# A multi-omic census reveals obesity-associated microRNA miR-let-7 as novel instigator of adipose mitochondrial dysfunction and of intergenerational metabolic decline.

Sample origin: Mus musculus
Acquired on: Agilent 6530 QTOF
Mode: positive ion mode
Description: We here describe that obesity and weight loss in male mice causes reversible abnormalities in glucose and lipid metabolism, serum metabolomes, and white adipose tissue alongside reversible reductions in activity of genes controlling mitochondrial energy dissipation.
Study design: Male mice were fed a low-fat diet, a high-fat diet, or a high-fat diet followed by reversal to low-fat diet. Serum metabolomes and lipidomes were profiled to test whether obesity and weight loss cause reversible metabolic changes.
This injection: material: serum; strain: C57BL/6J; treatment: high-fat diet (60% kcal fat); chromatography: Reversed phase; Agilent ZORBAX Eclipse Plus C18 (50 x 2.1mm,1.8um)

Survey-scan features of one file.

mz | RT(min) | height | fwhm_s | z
136.047 | 6.02 | 8.0e2 | 5 | -
360.204 | 6.02 | 1.1e3 | 2 | -
368.209 | 6.02 | 8.2e2 | 6 | -
619.169 | 6.03 | 1.7e3 | 3 | 1
250.178 | 6.03 | 3.1e3 | 4 | -
263.130 | 6.03 | 2.8e3 | 2 | -
316.180 | 6.03 | 1.6e3 | 2 | -
581.213 | 6.03 | 1.5e3 | 3 | -
318.301 | 6.03 | 9.0e2 | 4 | -
133.100 | 6.03 | 8.7e2 | 2 | -
576.261 | 6.03 | 7.4e2 | 5 | -
560.331 | 6.04 | 9.4e2 | 3 | -
228.195 | 6.05 | 3.1e3 | 3 | -
321.132 | 6.05 | 1.2e3 | 2 | -
178.123 | 6.05 | 7.1e2 | 7 | -
130.159 | 6.05 | 9.5e2 | 7 | -
341.361 | 6.05 | 7.3e2 | 3 | -
302.144 | 6.06 | 1.6e3 | 3 | -
121.174 | 6.06 | 9.6e2 | 3 | -
274.144 | 6.07 | 1.8e3 | 2 | -
625.238 | 6.07 | 1.7e3 | 3 | 1
663.195 | 6.07 | 1.4e3 | 3 | -
272.150 | 6.07 | 9.7e2 | 2 | -
620.287 | 6.07 | 9.4e2 | 3 | 1
277.109 | 6.07 | 7.5e2 | 2 | -
195.128 | 6.07 | 6.8e2 | 3 | -
106.086 | 6.08 | 8.3e2 | 27 | -
400.223 | 6.08 | 6.8e2 | 3 | -
669.266 | 6.09 | 9.2e2 | 3 | -
524.370 | 6.10 | 1.5e3 | 11 | -
301.078 | 6.10 | 1.1e3 | 2 | -
691.243 | 6.10 | 3.4e3 | 4 | 1
223.170 | 6.10 | 1.1e3 | 3 | -
132.100 | 6.10 | 6.8e2 | 15 | -
691.249 | 6.11 | 3.3e3 | 4 | 1
270.316 | 6.11 | 2.4e3 | 3 | -
156.043 | 6.11 | 8.3e2 | 7 | -
735.276 | 6.12 | 1.1e3 | 3 | -
158.963 | 6.13 | 8.0e2 | 16 | -
457.272 | 6.13 | 7.8e2 | 6 | -
100.156 | 6.13 | 8.3e2 | 6 | -
349.197 | 6.13 | 7.4e2 | 2 | -
195.175 | 6.14 | 3.1e3 | 2 | -
178.122 | 6.14 | 6.8e2 | 5 | -
420.317 | 6.14 | 1.5e3 | 10 | -
261.146 | 6.14 | 1.4e3 | 4 | -
182.979 | 6.14 | 1.3e3 | 2 | -
239.163 | 6.14 | 1.3e3 | 3 | -
366.241 | 6.14 | 1.0e3 | 2 | -
198.185 | 6.16 | 9.5e2 | 1 | -
147.075 | 6.16 | 6.9e2 | 7 | -
342.373 | 6.17 | 3.2e3 | 2 | -
247.135 | 6.17 | 1.7e3 | 3 | -
182.983 | 6.17 | 1.2e3 | 7 | -
219.137 | 6.17 | 9.6e2 | 4 | -
276.162 | 6.19 | 1.8e3 | 2 | -
217.102 | 6.19 | 7.8e2 | 4 | -
255.161 | 6.20 | 3.4e3 | 2 | -
524.370 | 6.22 | 1.5e3 | 21 | -
409.224 | 6.22 | 1.3e3 | 7 | -
457.271 | 6.22 | 1.1e3 | 5 | 1
342.373 | 6.24 | 3.7e3 | 2 | 1
125.987 | 6.24 | 7.5e2 | 2 | -
495.203 | 6.24 | 1.2e3 | 6 | -
487.169 | 6.25 | 1.0e3 | 3 | -
205.145 | 6.25 | 1.0e3 | 8 | -
480.232 | 6.25 | 7.0e2 | 6 | -
261.147 | 6.26 | 3.1e3 | 3 | -
241.179 | 6.26 | 1.0e3 | 2 | -
479.227 | 6.27 | 2.2e3 | 6 | -
487.175 | 6.27 | 8.2e2 | 3 | -
90.508 | 6.27 | 7.3e2 | 15 | -
330.339 | 6.29 | 1.1e3 | 2 | -
195.171 | 6.30 | 1.6e3 | 3 | -
223.988 | 6.30 | 1.1e3 | 10 | -
457.274 | 6.30 | 9.9e2 | 2 | -
177.160 | 6.30 | 8.4e2 | 2 | -
262.146 | 6.30 | 7.3e2 | 3 | -
367.204 | 6.30 | 7.3e2 | 3 | -
156.040 | 6.30 | 7.5e2 | 5 | -
147.984 | 6.31 | 6.9e2 | 4 | -
182.978 | 6.32 | 9.4e2 | 2 | -
393.308 | 6.32 | 4.3e3 | 2 | 1
121.139 | 6.32 | 1.9e3 | 47 | -
121.173 | 6.32 | 1.1e3 | 10 | -
294.171 | 6.32 | 7.2e2 | 7 | -
351.215 | 6.32 | 7.2e2 | 4 | -
279.157 | 6.33 | 1.9e3 | 3 | -
249.111 | 6.33 | 1.2e3 | 2 | -
249.205 | 6.34 | 3.5e3 | 2 | -
309.131 | 6.34 | 2.5e3 | 3 | -
304.175 | 6.34 | 1.4e3 | 3 | -
342.374 | 6.36 | 2.3e3 | 3 | -
172.168 | 6.36 | 1.3e3 | 1 | -
418.282 | 6.36 | 7.7e2 | 3 | -
136.052 | 6.37 | 7.3e2 | 6 | -
351.208 | 6.37 | 7.0e2 | 7 | -
943.990 | 6.37 | 1.2e3 | 44 | 1
156.042 | 6.37 | 7.4e2 | 7 | -
345.228 | 6.38 | 1.8e3 | 2 | -
